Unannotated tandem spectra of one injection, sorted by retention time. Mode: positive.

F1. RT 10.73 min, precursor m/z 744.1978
697.147	999
740.507	861
439.283	656
741.180	561
696.814	552
380.255	508
447.297	493
438.296	491
740.847	491
526.348	489

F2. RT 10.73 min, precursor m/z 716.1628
716.165	999
667.799	215
667.462	112
668.133	107
668.468	59
668.800	55
696.805	40
681.960	36
366.234	34
117.093	34

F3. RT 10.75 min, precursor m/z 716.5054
716.505	999
667.805	64
668.142	55
668.473	47
667.468	26
668.810	23
395.259	19
621.432	18
117.094	17
540.872	16

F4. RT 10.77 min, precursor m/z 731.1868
731.188	999
682.824	16
682.146	15
417.276	14
667.474	14
409.279	13
621.439	11
668.144	11
496.344	10
438.307	10

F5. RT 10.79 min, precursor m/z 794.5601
794.561	999
746.195	115
667.479	60
745.863	59
731.178	53
745.529	52
736.856	43
682.835	42
548.863	39
730.849	38

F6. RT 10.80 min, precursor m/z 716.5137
716.514	999
668.145	33
667.813	32
667.479	23
482.336	20
424.286	15
511.352	14
668.481	13
409.780	12
467.825	11

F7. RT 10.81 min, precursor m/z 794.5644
794.564	999
745.866	79
746.196	75
496.348	63
745.525	54
716.170	44
117.095	39
716.509	37
716.841	35
460.321	35

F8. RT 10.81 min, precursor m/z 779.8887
779.890	999
731.183	115
667.813	84
716.184	72
667.479	66
730.852	63
731.853	61
716.523	58
731.528	55
490.321	49

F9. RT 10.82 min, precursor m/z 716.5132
716.513	999
667.811	28
668.482	23
668.141	19
667.482	18
389.261	16
467.319	13
482.330	12
453.309	12
117.094	11

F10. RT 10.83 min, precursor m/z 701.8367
701.837	999
682.158	39
671.224	35
460.315	33
682.484	28
467.322	23
505.350	23
115.079	23
681.979	22
389.264	21

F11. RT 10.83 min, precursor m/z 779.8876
779.891	999
731.520	107
731.185	75
730.853	46
668.145	41
667.475	36
577.389	33
732.190	30
716.839	28
731.863	26

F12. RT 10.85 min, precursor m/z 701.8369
701.837	999
460.315	22
117.094	16
505.355	15
431.293	15
671.461	14
389.262	13
438.299	13
489.333	12
547.382	12

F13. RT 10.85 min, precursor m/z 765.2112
765.211	999
716.513	139
716.844	114
716.176	76
717.185	61
475.319	39
745.518	35
497.337	30
709.492	23
115.076	23

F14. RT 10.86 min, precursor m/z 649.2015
649.200	999
647.449	98
177.126	89
518.012	89
374.243	85
554.375	84
424.275	80
466.310	74
233.181	71
496.840	67

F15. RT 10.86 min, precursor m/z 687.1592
687.159	999
667.812	188
667.479	168
668.145	134
685.477	52
496.342	51
409.280	47
467.328	39
438.300	36
668.477	35

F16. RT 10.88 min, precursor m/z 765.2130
765.211	999
716.509	68
717.172	51
716.846	50
716.174	36
701.504	18
526.361	16
424.292	15
667.806	15
366.245	14

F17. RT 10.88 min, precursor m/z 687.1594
687.161	999
667.814	94
667.477	87
496.343	48
438.302	44
685.470	42
668.146	41
563.391	31
621.441	28
409.281	27

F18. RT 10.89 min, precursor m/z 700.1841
375.249	999
696.737	924
489.340	817
696.987	771
697.491	767
433.290	728
696.481	700
447.312	677
697.172	627
380.259	623

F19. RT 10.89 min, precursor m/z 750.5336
750.536	999
702.166	196
701.834	182
701.501	175
702.503	95
731.193	57
702.836	52
731.520	47
730.863	40
473.277	39

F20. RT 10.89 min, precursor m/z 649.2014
649.202	999
647.453	171
541.373	114
493.317	111
233.178	95
317.205	95
389.263	93
553.347	93
424.294	92
373.897	87

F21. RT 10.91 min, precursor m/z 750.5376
750.538	999
701.837	112
701.499	87
702.173	83
702.511	70
702.845	45
417.283	30
475.328	28
117.098	26
731.524	24

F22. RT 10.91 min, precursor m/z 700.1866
696.982	999
697.240	910
460.322	855
696.740	721
402.269	708
389.267	495
467.324	485
431.297	473
433.292	469
491.339	446

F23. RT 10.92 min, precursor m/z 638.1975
638.196	999
417.276	99
606.419	98
460.320	90
625.254	80
450.976	75
300.703	74
373.272	74
498.052	73
322.214	70

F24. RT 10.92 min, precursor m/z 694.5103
431.299	999
431.799	922
460.320	919
489.336	901
409.281	837
375.248	828
373.251	755
554.889	742
447.312	699
438.305	605

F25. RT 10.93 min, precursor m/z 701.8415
701.842	999
460.319	15
438.303	14
489.340	12
665.473	11
402.274	11
389.267	10
409.785	9
447.314	9
607.428	8

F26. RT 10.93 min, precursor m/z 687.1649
687.164	999
685.482	34
467.325	20
389.264	17
447.310	16
496.350	13
679.485	12
438.304	12
409.286	10
380.258	10

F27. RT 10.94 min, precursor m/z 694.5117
431.297	999
489.340	971
438.309	937
447.311	903
373.255	894
380.261	878
375.249	813
460.321	810
402.277	754
438.800	723

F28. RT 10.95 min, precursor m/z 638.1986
638.200	999
460.842	124
131.085	109
624.922	106
555.013	97
533.350	96
604.908	92
359.227	91
467.833	82
634.976	81

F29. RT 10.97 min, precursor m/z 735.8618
735.862	999
687.162	187
687.495	135
686.826	109
688.157	63
716.519	62
687.834	47
716.170	38
716.854	30
89.064	28

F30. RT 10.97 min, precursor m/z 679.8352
447.311	999
409.281	830
496.343	751
351.238	679
389.267	660
467.327	636
438.305	624
525.372	553
467.827	527
438.809	521

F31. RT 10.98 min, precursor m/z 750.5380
750.537	999
702.172	35
701.838	25
701.502	23
504.343	21
702.491	19
417.282	17
446.306	16
447.308	16
402.274	15

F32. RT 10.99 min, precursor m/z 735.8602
735.861	999
687.161	158
687.500	124
686.820	73
687.833	50
688.162	27
496.339	25
540.372	25
186.130	22
679.478	20

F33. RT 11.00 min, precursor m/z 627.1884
627.190	999
158.969	171
624.401	166
612.674	108
117.101	105
446.299	104
381.256	97
368.852	94
220.894	88
320.883	88

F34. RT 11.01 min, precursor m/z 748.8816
701.500	999
701.834	717
745.525	448
745.184	441
702.168	410
359.234	386
562.386	353
409.282	343
745.863	314
347.212	299

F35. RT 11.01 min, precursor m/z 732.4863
687.157	999
686.824	981
687.492	648
687.825	429
447.306	224
409.276	190
511.351	182
424.288	156
540.883	139
438.304	111

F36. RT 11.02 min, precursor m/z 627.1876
627.188	999
496.340	405
624.404	333
349.193	225
527.702	189
423.201	182
426.106	175
563.349	167
497.845	164
233.186	160

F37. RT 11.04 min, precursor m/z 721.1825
721.182	999
701.833	175
702.161	86
701.493	76
696.835	50
718.490	46
718.742	44
255.073	41
344.226	40
157.125	40

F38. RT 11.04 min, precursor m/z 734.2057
687.158	999
686.822	662
687.492	551
687.825	391
447.307	155
409.278	154
688.159	121
540.370	120
438.304	117
621.436	109

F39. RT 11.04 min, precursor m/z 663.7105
663.712	999
660.972	121
626.961	110
255.058	105
440.276	105
226.961	103
447.310	95
621.919	89
221.012	88
627.175	87

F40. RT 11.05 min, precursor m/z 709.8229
687.157	999
686.824	589
687.493	569
687.828	188
706.502	117
706.840	105
707.501	94
688.161	93
674.470	84
707.166	73

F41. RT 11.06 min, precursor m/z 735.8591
735.859	999
687.157	50
687.493	38
686.820	24
687.829	17
409.279	16
482.330	15
453.306	15
186.129	14
424.285	13

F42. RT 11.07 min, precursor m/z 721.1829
721.184	999
701.510	36
117.096	29
718.748	27
702.166	25
679.489	24
438.303	22
663.469	22
373.243	22
685.476	19

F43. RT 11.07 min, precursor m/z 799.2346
799.235	999
750.532	133
686.828	126
687.492	124
750.864	122
750.196	105
687.165	96
735.848	86
490.333	70
751.542	65

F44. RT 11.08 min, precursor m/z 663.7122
663.710	999
660.206	87
221.008	84
563.396	81
489.339	79
424.283	72
419.278	71
226.963	70
490.317	67
657.770	65

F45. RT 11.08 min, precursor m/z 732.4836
687.161	999
686.823	633
687.493	501
687.825	229
447.306	171
511.356	165
419.277	162
380.255	146
730.857	142
482.328	141

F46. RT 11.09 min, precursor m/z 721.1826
721.183	999
701.833	22
409.280	20
489.333	20
496.343	19
402.267	17
186.134	17
431.297	17
701.484	16
447.304	16

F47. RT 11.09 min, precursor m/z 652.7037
652.703	999
482.841	129
133.091	99
453.802	97
475.328	92
446.313	91
649.462	85
453.298	79
551.361	77
115.083	75

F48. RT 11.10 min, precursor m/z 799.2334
799.234	999
687.162	111
750.527	76
750.867	76
735.870	69
751.197	52
737.531	51
423.291	43
755.208	41
219.168	41

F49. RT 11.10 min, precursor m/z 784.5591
784.558	999
736.198	157
735.859	115
735.521	65
737.197	51
736.856	47
736.534	46
439.293	46
233.189	43
497.332	41

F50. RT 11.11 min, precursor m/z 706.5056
706.504	999
687.157	219
686.824	172
687.492	155
467.320	52
674.723	51
687.826	50
563.398	37
447.307	37
674.972	34

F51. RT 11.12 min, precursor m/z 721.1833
721.184	999
467.321	16
117.093	13
447.307	13
505.351	12
409.283	12
351.746	11
402.273	11
489.336	10
431.293	10

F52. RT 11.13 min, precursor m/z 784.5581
784.559	999
736.198	126
735.519	82
735.853	79
438.307	53
410.264	47
736.529	44
431.284	43
598.404	40
736.694	38

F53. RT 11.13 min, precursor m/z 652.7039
652.704	999
403.251	78
548.378	76
158.968	62
477.304	62
483.848	56
504.811	52
570.382	52
89.079	51
382.234	51

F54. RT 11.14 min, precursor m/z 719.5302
402.271	999
716.510	776
438.302	694
380.255	678
351.237	667
576.405	598
525.368	593
409.279	579
700.985	571
679.488	553

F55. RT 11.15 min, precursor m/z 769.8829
769.884	999
721.182	194
721.519	147
721.848	128
720.848	125
722.195	81
722.511	54
417.287	44
330.210	44
706.165	42

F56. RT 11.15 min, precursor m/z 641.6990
641.697	999
327.235	170
639.432	114
477.322	99
576.401	90
373.247	80
606.430	77
561.388	74
490.399	72
395.264	71

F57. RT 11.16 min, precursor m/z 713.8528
711.741	999
711.238	899
710.991	877
460.314	834
117.094	749
373.250	664
431.295	637
711.503	579
438.302	547
215.153	504

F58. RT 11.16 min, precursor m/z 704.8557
701.833	999
702.170	592
409.279	513
467.323	480
447.305	458
621.442	442
702.502	438
505.354	428
496.346	400
679.481	369

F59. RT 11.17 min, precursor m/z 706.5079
706.507	999
679.485	27
687.161	22
438.302	20
505.357	18
563.397	18
409.281	15
389.266	15
380.258	15
467.327	15

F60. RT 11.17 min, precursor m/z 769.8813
769.882	999
721.518	127
721.850	104
721.178	92
720.847	78
722.182	38
244.172	31
706.170	30
722.527	29
700.475	27

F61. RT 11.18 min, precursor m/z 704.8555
438.302	999
447.306	974
389.264	962
563.392	858
496.348	846
467.323	842
380.257	815
409.279	742
679.485	697
554.391	669

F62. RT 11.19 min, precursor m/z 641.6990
641.699	999
490.325	98
584.927	95
638.436	77
162.998	76
333.206	76
396.778	74
259.201	72
417.781	70
558.871	69

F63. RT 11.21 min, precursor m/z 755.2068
755.203	999
706.507	416
706.841	367
706.176	273
707.173	193
707.501	132
419.274	62
505.347	62
735.522	54
735.857	52

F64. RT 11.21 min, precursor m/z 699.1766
496.848	999
447.309	919
467.320	907
496.344	876
438.301	818
409.280	789
467.826	767
389.264	714
448.310	643
351.234	615

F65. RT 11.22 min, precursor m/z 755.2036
755.204	999
706.503	201
706.842	185
707.171	104
706.175	78
707.848	42
707.516	35
722.263	30
736.180	30
482.328	25

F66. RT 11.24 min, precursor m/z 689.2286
687.157	999
686.823	817
689.228	585
687.493	290
175.139	71
576.885	58
505.355	57
526.455	57
674.964	57
506.348	56

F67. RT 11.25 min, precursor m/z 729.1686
706.505	999
706.169	731
706.840	618
707.174	332
707.511	230
725.843	108
707.831	89
707.281	70
706.282	61
689.237	57

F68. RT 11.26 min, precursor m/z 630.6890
630.688	999
445.959	202
467.829	186
511.347	153
163.005	149
221.010	140
392.950	131
622.920	131
389.260	118
421.958	118

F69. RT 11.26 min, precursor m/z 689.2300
689.228	999
687.153	955
687.490	577
686.824	430
117.094	160
157.106	153
461.308	142
686.223	132
687.217	127
347.209	126

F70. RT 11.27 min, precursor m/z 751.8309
706.173	999
706.505	839
706.844	465
707.175	303
707.852	78
424.295	74
706.597	72
409.279	71
467.329	69
750.197	69

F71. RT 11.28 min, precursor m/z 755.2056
755.206	999
706.508	121
706.841	115
706.172	77
707.176	51
707.507	33
453.304	24
525.373	24
467.328	19
424.293	19

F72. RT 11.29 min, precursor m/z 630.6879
630.691	999
133.092	135
397.186	80
405.882	79
591.362	79
425.277	77
432.382	77
496.342	75
459.363	74
475.813	74

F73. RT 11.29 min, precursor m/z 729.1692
706.171	999
706.507	987
706.837	907
707.176	340
707.506	193
726.182	142
725.864	119
726.524	102
707.839	91
711.487	79

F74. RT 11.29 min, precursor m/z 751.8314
706.507	999
706.842	647
706.173	609
707.179	269
447.309	135
707.506	134
409.279	112
512.353	88
749.539	85
750.057	79

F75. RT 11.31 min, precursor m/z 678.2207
678.219	999
447.296	176
497.335	98
658.861	92
675.968	91
475.330	86
428.159	85
641.948	84
363.214	83
620.071	81

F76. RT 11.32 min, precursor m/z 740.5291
740.528	999
720.846	85
721.177	67
721.514	61
158.972	43
575.912	37
459.797	35
689.479	35
737.262	35
301.219	32

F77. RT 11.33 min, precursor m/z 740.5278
740.530	999
720.851	42
721.517	42
738.507	38
331.218	37
505.347	36
186.131	35
736.751	33
467.823	33
373.240	29

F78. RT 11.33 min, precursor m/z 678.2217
678.222	999
676.476	211
373.245	145
424.297	145
563.379	142
473.161	140
610.725	137
380.255	127
653.671	127
467.468	123

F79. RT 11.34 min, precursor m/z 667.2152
667.214	999
663.954	131
409.289	85
163.006	76
663.710	69
475.791	62
661.839	62
118.096	56
630.450	55
614.045	54

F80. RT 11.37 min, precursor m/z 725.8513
725.850	999
706.167	259
706.504	189
706.832	137
707.170	68
525.372	59
689.232	57
467.322	55
707.489	42
724.255	41

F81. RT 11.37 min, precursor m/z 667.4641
667.464	999
403.261	114
446.794	107
460.291	105
584.894	97
628.430	95
665.474	95
566.181	94
663.967	80
626.034	77

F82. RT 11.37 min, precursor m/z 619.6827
540.022	999
619.679	694
456.002	317
478.002	313
479.003	247
393.986	239
526.363	227
291.946	215
558.031	205
617.436	199

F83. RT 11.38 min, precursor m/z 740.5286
740.529	999
460.312	29
438.302	20
496.348	18
447.303	18
373.248	18
467.318	17
322.213	16
491.336	15
117.098	15

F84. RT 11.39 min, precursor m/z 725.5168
725.518	999
706.172	171
706.506	121
467.326	43
380.759	40
721.865	40
447.305	36
554.391	36
351.234	34
706.845	32

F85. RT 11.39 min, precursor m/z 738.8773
737.017	999
736.760	933
736.503	849
117.095	706
737.261	668
409.281	535
489.340	497
380.252	495
402.271	478
518.368	467

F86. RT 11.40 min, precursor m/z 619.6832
619.685	999
540.023	741
478.007	730
413.989	357
617.439	339
558.035	284
476.001	274
393.979	271
315.211	266
206.978	258

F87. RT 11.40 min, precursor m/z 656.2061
656.208	999
606.402	179
562.391	177
419.278	172
652.197	170
391.239	167
505.332	167
489.671	155
569.403	150
629.600	150

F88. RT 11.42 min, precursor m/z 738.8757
736.766	999
431.293	941
433.289	927
489.339	788
467.321	784
460.312	757
547.876	723
576.902	627
735.521	624
431.788	617

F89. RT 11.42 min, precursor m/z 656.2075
656.206	999
157.124	125
453.315	122
526.848	114
221.136	112
518.304	101
648.254	96
619.936	94
652.939	94
495.319	91

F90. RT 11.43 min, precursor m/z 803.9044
803.901	999
754.871	95
755.215	89
740.179	61
755.869	52
468.315	49
226.952	48
755.546	46
446.295	43
438.307	42

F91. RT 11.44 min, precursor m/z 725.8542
725.854	999
409.280	34
438.305	34
467.319	32
313.210	30
447.306	29
706.512	26
389.267	24
233.180	22
505.349	22

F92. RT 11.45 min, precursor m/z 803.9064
803.906	999
755.211	99
754.887	94
740.864	72
162.999	62
725.524	56
233.186	53
525.364	51
621.446	51
215.141	50

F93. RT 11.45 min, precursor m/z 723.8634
496.341	999
447.303	899
186.130	818
117.095	747
467.322	716
721.179	568
621.438	541
400.282	539
409.783	537
438.299	529

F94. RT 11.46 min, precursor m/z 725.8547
725.854	999
438.299	27
496.345	24
447.306	23
621.444	22
467.829	22
505.349	17
409.280	17
438.809	17
380.258	16

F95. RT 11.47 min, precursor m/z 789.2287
789.229	999
740.528	162
740.867	107
741.527	89
741.197	83
769.529	52
402.269	50
678.990	46
740.193	46
389.278	40

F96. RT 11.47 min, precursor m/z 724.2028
409.281	999
438.300	975
467.324	717
467.824	686
380.256	658
447.307	658
409.781	639
525.364	590
438.804	575
496.342	571

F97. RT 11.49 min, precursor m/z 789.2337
789.232	999
740.861	173
740.537	120
740.199	105
741.541	66
741.205	42
247.836	39
388.257	37
725.868	34
620.426	29

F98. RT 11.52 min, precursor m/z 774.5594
774.559	999
725.861	315
726.193	306
726.524	126
725.524	124
726.865	84
496.355	52
727.191	45
453.309	41
409.278	41

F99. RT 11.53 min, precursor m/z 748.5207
725.523	999
725.857	985
726.188	776
726.533	308
726.863	219
726.590	120
725.595	96
727.194	96
727.564	89
713.759	79

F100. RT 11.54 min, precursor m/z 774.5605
774.559	999
725.858	267
726.196	201
725.524	101
726.530	92
726.867	74
727.193	59
467.827	46
453.313	45
511.355	36

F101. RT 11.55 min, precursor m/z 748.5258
725.859	999
726.193	878
725.524	635
726.528	372
745.527	140
727.192	132
726.857	103
727.553	74
745.205	74
744.873	71

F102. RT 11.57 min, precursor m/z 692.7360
692.738	999
173.105	203
656.455	178
439.292	177
255.070	154
405.266	149
418.268	146
691.170	145
592.421	136
505.308	129

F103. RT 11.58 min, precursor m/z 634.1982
634.200	999
158.970	578
621.220	294
366.917	216
504.860	216
569.409	208
145.097	205
495.855	205
415.287	202
444.964	200

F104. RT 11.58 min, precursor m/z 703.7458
703.745	999
231.000	273
473.319	251
547.399	239
563.376	236
87.048	191
226.957	191
402.304	189
324.703	184
446.320	181

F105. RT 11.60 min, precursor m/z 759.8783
759.879	999
740.194	151
431.802	90
740.521	87
402.278	79
497.359	74
740.864	73
706.239	68
115.084	66
724.969	62

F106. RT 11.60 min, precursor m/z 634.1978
634.199	999
163.006	164
482.333	137
158.972	126
135.011	119
552.031	117
556.726	108
89.065	105
431.801	102
460.329	102

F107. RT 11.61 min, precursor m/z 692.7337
692.732	999
656.215	266
343.224	244
424.786	187
352.243	171
447.305	165
548.044	165
677.973	161
478.312	159
620.933	153

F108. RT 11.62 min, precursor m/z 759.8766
759.878	999
740.204	83
547.885	58
273.200	53
489.336	48
740.039	41
344.230	39
489.837	38
740.857	38
725.991	37

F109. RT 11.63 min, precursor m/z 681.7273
681.728	999
540.879	265
366.245	176
410.267	176
511.989	176
644.935	171
425.287	169
678.272	167
646.223	165
353.229	163

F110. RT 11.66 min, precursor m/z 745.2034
745.200	999
725.851	292
725.518	176
726.188	137
409.285	65
438.800	55
438.301	54
726.525	51
158.968	48
632.454	47

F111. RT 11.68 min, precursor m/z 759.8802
759.879	999
489.330	31
692.481	23
117.094	23
438.299	23
380.257	22
525.368	22
621.445	21
605.448	20
447.306	19

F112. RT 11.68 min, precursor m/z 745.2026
745.201	999
725.521	113
725.853	69
438.307	49
709.496	41
726.185	41
351.234	38
409.279	37
569.377	36
704.520	36

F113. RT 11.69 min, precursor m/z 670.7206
670.722	999
668.425	264
667.420	210
633.685	159
472.671	141
469.328	137
482.324	129
667.941	129
634.691	126
634.456	123

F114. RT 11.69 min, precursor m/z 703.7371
703.736	999
670.967	329
298.985	230
467.324	216
667.463	207
438.797	202
612.481	188
429.281	186
349.250	181
380.251	177

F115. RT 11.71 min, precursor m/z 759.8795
759.880	999
740.775	36
402.271	34
409.277	32
467.823	26
634.455	24
740.273	24
431.297	22
364.743	20
491.335	20

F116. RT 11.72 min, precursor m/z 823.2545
823.257	999
759.537	150
774.229	136
729.499	120
314.702	105
273.703	100
428.251	100
701.666	100
526.339	94
517.342	89

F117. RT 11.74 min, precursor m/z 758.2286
496.338	999
431.296	979
438.800	842
215.154	827
380.254	760
344.227	751
497.851	705
322.220	649
460.314	649
489.843	634

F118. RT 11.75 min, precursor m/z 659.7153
659.714	999
416.956	330
449.296	298
447.307	221
617.392	219
645.212	217
657.190	194
363.207	191
465.657	182
319.187	178

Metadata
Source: Mus musculus
Acquired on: maXis
Study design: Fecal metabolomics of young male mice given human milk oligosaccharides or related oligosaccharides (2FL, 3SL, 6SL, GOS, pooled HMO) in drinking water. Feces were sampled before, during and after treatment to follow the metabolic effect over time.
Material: feces
Treatment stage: Post-treatment
Time: day after treatment: d8
Method: C18 reverse phase, positive ESI LC-MS/MS
Treatment: 3SL in drinking water
Keywords: Metabolomics
MassIVE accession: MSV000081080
